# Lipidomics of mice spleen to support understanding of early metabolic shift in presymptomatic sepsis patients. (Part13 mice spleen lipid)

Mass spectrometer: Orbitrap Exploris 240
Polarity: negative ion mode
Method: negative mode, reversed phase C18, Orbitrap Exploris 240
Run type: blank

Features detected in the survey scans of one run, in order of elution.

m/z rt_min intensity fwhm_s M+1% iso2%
563.833 13.57 2.8e4 5 - -
233.155 13.57 2.2e4 48 - -
702.809 13.58 2.9e4 20 - -
445.109 13.58 2.5e4 10 - -
432.857 13.58 2.2e4 15 - -
383.189 13.59 5.2e4 20 33 -
584.205 13.59 2.3e4 8 - -
500.847 13.59 2.2e4 16 - -
378.275 13.59 2.1e4 61 - -
233.931 13.59 2.1e4 32 - -
309.895 13.60 2.9e4 5 - -
289.938 13.60 2.8e4 14 - -
631.819 13.60 2.6e4 35 - -
223.985 13.60 2.5e4 11 - -
661.840 13.60 2.1e4 12 - -
1178.289 13.61 4.8e4 3 - -
384.875 13.61 3.2e4 42 - -
1190.281 13.61 3.1e4 3 - -
1163.260 13.63 5.0e4 3 - -
588.826 13.63 2.4e4 31 - -
374.846 13.63 2.4e4 10 - -
231.871 13.63 2.2e4 57 - -
433.871 13.64 3.8e4 27 - -
317.892 13.64 3.0e4 16 - -
724.800 13.64 2.4e4 9 - -
734.828 13.64 2.3e4 65 - -
578.867 13.64 2.2e4 4 - -
238.871 13.64 2.1e4 22 - -
489.829 13.65 2.7e4 24 - -
625.803 13.65 2.6e4 5 - -
412.192 13.65 2.6e4 14 - -
620.219 13.67 2.8e4 11 - -
796.798 13.67 2.1e4 8 - -
639.230 13.68 2.3e4 19 - -
624.797 13.69 2.7e4 12 - -
709.562 13.69 2.3e4 45 - -
728.340 13.69 2.2e4 7 - -
342.051 13.71 3.2e4 18 - -
718.787 13.74 2.2e4 20 - -
455.863 13.76 2.2e4 19 - -
